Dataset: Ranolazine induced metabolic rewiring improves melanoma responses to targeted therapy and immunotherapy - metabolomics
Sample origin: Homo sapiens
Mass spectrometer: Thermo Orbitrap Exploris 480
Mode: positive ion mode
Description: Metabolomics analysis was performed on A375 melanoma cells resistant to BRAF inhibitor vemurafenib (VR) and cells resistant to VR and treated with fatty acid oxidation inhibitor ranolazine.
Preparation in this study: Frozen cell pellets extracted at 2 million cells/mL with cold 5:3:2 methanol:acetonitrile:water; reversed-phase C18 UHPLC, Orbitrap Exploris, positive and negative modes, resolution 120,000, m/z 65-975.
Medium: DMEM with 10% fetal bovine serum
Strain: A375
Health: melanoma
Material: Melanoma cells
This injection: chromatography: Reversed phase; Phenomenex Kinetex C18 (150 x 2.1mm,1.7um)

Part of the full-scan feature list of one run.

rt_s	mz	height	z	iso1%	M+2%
90	90.028	5.1e4	-	-	-
91	207.985	1.1e5	-	-	-
91	199.997	4.3e4	-	-	-
91	101.060	8.2e4	-	-	-
91	371.101	6.2e4	-	-	-
91	159.969	1.4e5	-	-	-
91	298.086	5.1e4	-	-	-
91	83.039	4.2e4	-	-	-
91	83.517	4.0e4	-	-	-
92	158.961	9.0e5	-	-	-
92	255.232	2.5e5	-	-	-
92	110.522	6.7e4	-	-	-
92	130.008	2.3e5	-	-	-
92	198.001	8.7e4	-	-	-
93	99.014	1.3e5	-	-	-
93	90.008	1.3e5	-	-	-
93	92.522	6.1e4	-	-	-
93	172.018	4.8e4	-	-	-
93	95.044	4.1e4	-	-	-
93	298.082	1.6e5	-	-	-
93	141.959	5.3e5	-	-	-
93	91.054	4.4e4	-	-	-
93	88.023	4.3e4	-	-	-
93	194.115	3.8e5	-	-	-
93	143.040	2.2e5	-	-	-
93	176.013	1.6e5	-	-	-
93	120.024	1.2e5	-	-	-
93	403.215	6.2e4	-	-	-
93	199.029	5.1e4	-	-	-
94	115.087	3.4e5	-	-	-
94	97.040	3.9e4	-	-	-
94	148.019	9.3e4	-	-	-
94	110.522	6.9e4	-	-	-
94	190.993	4.0e4	-	-	-
94	110.009	3.9e4	-	-	-
94	90.008	1.4e5	-	-	-
95	144.102	1.7e5	-	-	-
95	99.014	1.2e5	-	-	-
95	162.998	9.0e4	-	-	-
95	301.474	8.7e4	-	-	-
95	267.268	7.6e4	-	-	-
95	100.014	4.1e4	-	-	-
95	139.982	6.6e4	-	-	-
95	171.102	5.0e4	-	-	-
95	185.117	4.3e4	-	-	-
95	117.055	4.2e4	-	-	-
96	88.023	5.9e4	-	-	-
96	159.102	5.2e4	-	-	-
96	110.522	6.8e4	-	-	-
96	88.023	5.3e4	-	-	-
97	122.068	6.5e4	-	-	-
97	239.237	5.9e4	-	-	-
97	119.528	3.7e4	-	-	-
97	99.512	5.7e5	-	-	-
97	152.107	3.9e4	-	-	-
98	99.014	1.3e5	-	-	-
98	130.967	1.1e5	-	-	-
98	159.076	3.9e4	-	-	-
98	145.050	3.7e5	1	8	-
99	403.247	6.8e4	-	-	-
99	250.612	4.2e4	-	-	-
99	300.061	4.0e4	-	-	-
100	173.117	1.5e5	-	-	-
100	110.522	6.8e4	-	-	-
100	99.512	4.9e5	-	-	-
100	283.263	3.1e5	-	-	-
100	99.044	9.6e4	-	-	-
100	114.972	6.3e4	-	-	-
100	90.008	1.2e5	-	-	-
100	177.055	3.7e4	-	-	-
100	76.039	5.5e5	-	-	-
101	171.102	6.1e4	-	-	-
101	222.113	4.1e4	-	-	-
101	102.128	1.1e5	-	-	-
101	99.014	1.2e5	-	-	-
101	227.410	6.5e4	-	-	-
101	236.939	6.0e4	-	-	-
102	299.258	1.2e5	-	-	-
102	115.039	7.9e4	-	-	-
102	156.966	6.7e4	-	-	-
102	508.003	4.2e4	-	-	-
102	119.528	4.3e4	-	-	-
102	185.117	4.2e4	-	-	-
102	186.076	4.1e4	-	-	-
102	114.055	1.5e5	-	-	-
102	103.039	6.9e4	-	-	-
103	100.039	6.1e4	-	-	-
103	103.050	5.1e4	-	-	-
103	112.112	4.4e4	-	-	-
103	210.113	8.0e4	-	-	-
103	233.150	5.0e4	-	-	-
104	194.115	3.6e5	-	-	-
104	220.118	3.9e5	1	11	-
104	247.167	1.5e5	-	-	-
104	186.956	3.7e5	-	-	-
104	173.078	2.6e5	-	-	-
104	176.972	1.2e5	-	-	-
104	151.096	7.2e4	-	-	-
104	242.100	6.5e4	-	-	-
104	99.014	1.5e5	-	-	-
104	122.097	1.4e5	-	-	-
104	178.123	8.7e4	-	-	-
104	159.102	4.4e4	-	-	-
105	184.058	1.2e5	-	-	-
105	340.465	8.9e4	-	-	-
105	292.103	5.0e4	-	-	-
105	166.086	1.6e5	-	-	-
106	217.105	8.3e5	1	8	-
106	195.123	4.7e5	-	-	-
106	110.522	1.2e5	-	-	-
106	240.181	8.4e4	-	-	-
106	298.097	4.4e5	-	-	-
106	231.084	1.3e5	-	-	-
106	232.154	4.5e4	-	-	-
106	229.155	1.7e5	-	-	-
106	90.008	1.3e5	-	-	-
106	261.131	7.9e5	1	10	-
106	176.074	4.8e5	-	-	-
106	348.070	2.9e5	-	-	-
106	439.101	2.4e5	1	22	-
106	256.175	2.4e5	-	-	-
106	146.118	2.3e5	-	-	-
106	295.165	8.4e4	-	-	-
106	420.546	6.9e4	-	-	-
106	185.117	3.8e4	-	-	-
107	231.170	2.0e5	-	-	-
107	261.144	1.9e5	-	-	-
107	388.916	1.8e5	-	-	-
107	284.207	1.8e5	-	-	-
107	417.927	1.8e5	3	81	-
107	159.092	1.3e5	-	-	-
107	786.165	1.2e5	1	32	-
107	237.123	9.4e4	-	-	-
107	206.094	8.3e4	-	-	-
107	224.128	4.9e4	-	-	-
107	121.966	4.8e4	-	-	-
107	300.202	4.9e5	-	-	-
107	305.157	3.3e5	-	-	-
107	275.110	2.2e5	-	-	-
107	231.120	9.2e4	-	-	-
107	203.091	8.9e4	-	-	-
107	128.071	7.8e4	-	-	-
107	263.143	4.4e4	-	-	-
107	827.440	4.2e4	-	-	-
107	457.112	4.8e5	1	18	-
107	283.175	3.2e5	-	-	-
107	438.236	2.7e5	-	-	-
107	229.137	1.3e5	-	-	-
107	319.136	7.9e4	-	-	-
107	314.181	6.6e4	-	-	-
107	171.065	4.3e4	-	-	-
107	116.524	3.7e4	-	-	-
107	180.102	2.9e5	-	-	-
107	99.081	2.4e5	-	-	-
107	265.155	8.2e4	-	-	-
107	614.290	6.6e4	-	-	-
108	344.228	6.7e5	1	14	-
108	157.084	5.7e5	1	5	-
108	135.102	3.9e5	-	-	-
108	349.183	2.7e5	-	-	-
108	246.170	2.5e5	-	-	-
108	327.201	2.2e5	-	-	-
108	227.089	1.5e5	-	-	-
108	358.207	1.3e5	-	-	-
108	201.110	6.0e4	-	-	-
108	89.060	4.5e4	-	-	-
108	245.186	6.9e5	1	12	-
108	388.254	5.6e5	1	17	-
108	377.146	3.3e5	-	-	-
108	534.647	2.2e5	3	111	-
108	401.488	1.4e5	-	-	-
108	393.209	1.4e5	-	-	-
108	401.237	1.2e5	2	70	-
108	211.094	5.3e4	-	-	-
108	371.228	1.5e5	-	-	-
108	272.186	1.4e5	-	-	-
108	623.153	1.2e5	-	-	-
108	622.751	9.8e4	-	-	-
108	225.110	9.7e4	-	-	-
108	623.353	7.9e4	-	-	-
108	183.099	7.9e4	-	-	-
108	299.146	6.4e4	-	-	-
108	174.112	6.0e4	-	-	-
108	269.099	4.8e4	-	-	-
108	654.170	4.8e4	-	-	-
108	334.222	4.2e4	-	-	-
109	279.170	4.6e5	-	-	-
109	130.159	4.0e5	-	-	-
109	432.280	3.7e5	-	-	-
109	219.113	3.1e5	-	-	-
109	289.162	2.4e5	-	-	-
109	451.831	2.3e5	3	66	-
109	622.952	1.5e5	-	-	-
109	202.086	1.4e5	-	-	-
109	156.102	1.4e5	-	-	-
109	415.254	1.0e5	-	-	-
109	402.233	9.6e4	-	-	-
109	437.236	9.0e4	-	-	-
109	459.280	7.5e4	-	-	-
109	446.260	7.2e4	-	-	-
109	227.175	6.0e4	-	-	-
109	196.094	5.0e4	-	-	-
109	155.154	4.0e4	-	-	-
109	150.128	3.7e4	-	-	-
109	293.100	5.5e5	1	12	-
109	257.100	4.0e5	-	-	-
109	476.307	2.9e5	-	-	-
109	520.333	1.7e5	-	-	-
109	190.090	1.4e5	-	-	-
109	267.180	9.9e4	-	-	-
109	210.135	9.3e4	-	-	-
109	481.262	7.4e4	-	-	-
109	288.144	6.3e4	-	-	-
109	129.055	6.1e4	-	-	-
109	167.034	4.1e4	-	-	-
109	428.171	4.0e4	-	-	-
109	165.076	1.6e5	-	-	-
109	564.359	1.5e5	-	-	-
109	217.107	1.4e5	-	-	-
109	117.091	6.4e4	-	-	-
109	185.117	6.1e4	-	-	-
109	90.008	1.1e5	-	-	-
109	173.081	6.2e4	-	-	-
109	592.295	6.0e4	-	-	-
109	172.097	5.2e4	-	-	-
109	311.110	4.9e4	-	-	-
109	343.173	4.1e4	-	-	-
110	114.091	4.0e5	-	-	-
110	297.131	1.1e5	-	-	-
110	390.197	8.7e4	-	-	-
110	419.264	7.9e4	-	-	-
110	263.098	7.6e4	-	-	-
110	649.319	7.6e4	-	-	-
110	199.096	7.2e4	-	-	-
110	160.170	6.2e4	-	-	-
110	459.257	2.8e5	1	29	-
110	193.143	2.0e5	-	-	-
110	231.123	1.7e5	-	-	-
110	239.175	1.6e5	-	-	-
110	189.149	1.2e5	-	-	-
110	271.115	1.1e5	-	-	-
110	633.419	1.1e5	-	-	-
110	481.400	9.9e4	-	-	-
110	437.275	9.3e4	-	-	-
110	212.118	7.6e4	-	-	-
110	155.070	7.0e4	-	-	-
110	310.113	6.6e4	-	-	-
110	239.125	6.6e4	-	-	-
110	229.105	5.6e4	-	-	-
110	91.039	5.6e4	-	-	-
110	340.209	4.7e4	-	-	-
110	153.127	4.6e4	-	-	-
110	197.165	4.1e4	-	-	-
110	210.110	2.9e5	-	-	-
110	171.138	2.3e5	-	-	-
110	291.116	2.0e5	-	-	-
110	180.099	2.0e5	-	-	-
110	188.128	1.9e5	-	-	-
110	159.084	1.2e5	-	-	-
110	213.110	1.2e5	-	-	-
110	211.130	1.2e5	-	-	-
110	198.128	8.8e4	-	-	-
110	187.096	8.3e4	-	-	-
110	369.152	4.9e4	-	-	-
110	167.070	4.3e4	-	-	-
110	200.128	4.1e4	-	-	-
110	158.118	6.8e5	-	-	-
110	170.118	4.2e5	-	-	-
110	149.023	2.7e5	-	-	-
110	405.238	2.7e5	-	-	-
110	309.131	2.3e5	1	16	-
110	141.091	1.7e5	-	-	-
110	99.014	1.3e5	-	-	-
110	213.076	1.1e5	-	-	-
110	304.175	9.7e4	-	-	-
110	283.153	6.3e4	-	-	-
110	212.164	4.9e4	-	-	-
110	195.099	4.5e4	-	-	-
110	251.089	4.2e4	-	-	-
111	213.142	6.2e5	1	11	-
111	211.169	1.2e5	-	-	-
111	269.172	8.2e4	-	-	-
111	192.115	6.7e4	-	-	-
111	125.060	6.7e4	-	-	-
111	181.086	6.4e4	-	-	-
111	174.022	6.4e4	-	-	-
111	149.117	6.0e4	-	-	-
111	186.112	5.6e4	-	-	-
111	237.170	5.6e4	-	-	-
111	211.097	5.4e4	-	-	-
111	363.238	5.6e5	1	19	-
111	218.211	4.1e5	-	-	-
111	385.220	3.8e5	1	20	-
111	174.185	3.7e5	-	-	-
111	113.096	3.3e5	-	-	-
111	171.099	2.8e5	-	-	-
111	183.102	2.6e5	-	-	-
111	353.157	2.2e5	-	-	-
111	199.988	1.6e5	-	-	-
111	182.190	1.6e5	-	-	-
111	267.120	1.2e5	-	-	-
111	223.094	1.1e5	-	-	-
111	365.193	1.0e5	-	-	-
111	239.089	1.0e5	-	-	-
111	102.092	9.5e4	-	-	-
111	281.136	9.1e4	-	-	-
111	331.139	7.8e4	-	-	-
111	309.206	7.0e4	-	-	-
111	107.086	5.0e4	-	-	-
111	347.204	4.6e4	-	-	-
111	371.131	4.2e4	-	-	-
111	193.159	3.7e4	-	-	-
111	295.115	4.1e5	1	19	-
111	290.160	3.0e5	-	-	-
111	344.215	2.3e5	-	-	-
111	169.122	2.0e5	-	-	-
111	227.128	1.8e5	-	-	-
111	185.081	1.2e5	-	-	-
111	157.086	9.6e4	-	-	-
111	237.109	9.1e4	-	-	-
111	348.202	8.8e4	-	-	-
111	253.104	8.1e4	-	-	-
111	291.196	8.0e4	-	-	-
111	318.191	8.0e4	-	-	-
111	239.164	6.5e4	-	-	-
111	327.217	6.3e4	-	-	-
111	331.175	5.9e4	-	-	-
111	273.133	5.2e4	-	-	-
111	281.100	5.0e4	-	-	-
111	311.089	4.6e4	-	-	-
111	184.170	4.4e4	-	-	-
111	203.091	3.7e4	-	-	-
111	245.138	3.3e5	-	-	-
111	169.086	3.0e5	1	10	-
111	345.227	2.8e5	-	-	-
111	285.131	2.3e5	-	-	-
111	216.196	2.1e5	-	-	-
111	257.168	1.9e5	1	19	-
111	73.065	1.8e5	-	-	-
111	123.117	1.6e5	-	-	-
111	253.141	1.2e5	-	-	-
111	209.078	1.2e5	-	-	-
111	243.123	5.9e4	-	-	-
111	215.164	3.9e4	-	-	-
112	255.120	4.4e5	1	13	-
112	287.233	2.0e5	-	-	-
112	232.191	1.9e5	-	-	-
112	215.128	1.4e5	-	-	-
112	283.115	1.1e5	-	-	-
112	270.042	6.9e4	-	-	-
112	159.121	6.9e4	-	-	-
112	355.173	6.7e4	-	-	-
112	204.123	5.7e4	-	-	-
112	367.137	4.3e4	-	-	-
112	223.988	5.9e5	-	-	-
112	100.510	3.9e5	-	-	-
112	155.107	3.5e5	-	-	-
112	115.964	3.1e5	-	-	-
112	448.291	2.8e5	1	23	-
112	98.014	2.4e5	-	-	-
112	411.199	1.5e5	-	-	-
112	303.058	1.2e5	-	-	-
112	100.011	7.2e4	-	-	-
112	112.518	6.2e4	-	-	-
112	100.014	6.1e4	-	-	-
112	610.185	5.6e4	-	-	-
112	151.075	5.5e4	-	-	-
112	131.930	4.6e4	-	-	-
112	301.165	4.4e4	-	-	-
112	265.216	4.2e4	-	-	-
112	90.507	6.6e5	-	-	-
112	111.522	3.3e5	-	-	-
112	156.991	2.8e5	-	-	-
112	184.133	1.8e5	-	-	-
112	341.157	1.5e5	-	-	-
112	111.519	1.4e5	-	-	-
112	112.520	1.2e5	-	-	-
112	202.144	7.9e4	-	-	-
112	113.528	7.5e4	-	-	-
112	260.149	6.9e4	-	-	-
112	283.227	6.9e4	-	-	-
112	119.528	6.7e4	-	-	-
112	355.136	6.7e4	-	-	-
112	149.956	5.8e4	-	-	-
112	252.121	5.0e4	-	-	-
112	345.154	4.6e4	-	-	-
112	140.996	4.6e4	-	-	-
112	244.227	4.1e4	-	-	-
112	278.160	4.0e4	-	-	-
113	355.064	5.3e5	1	19	-
113	89.008	2.9e5	-	-	-
113	200.972	1.1e5	-	-	-
113	178.991	1.0e5	-	-	-
113	207.018	9.7e4	-	-	-
113	313.163	8.3e4	-	-	-
113	235.094	7.3e4	-	-	-
113	209.115	7.0e4	-	-	-
113	117.066	6.5e4	-	-	-
113	195.102	5.6e4	-	-	-
113	165.983	5.4e4	-	-	-
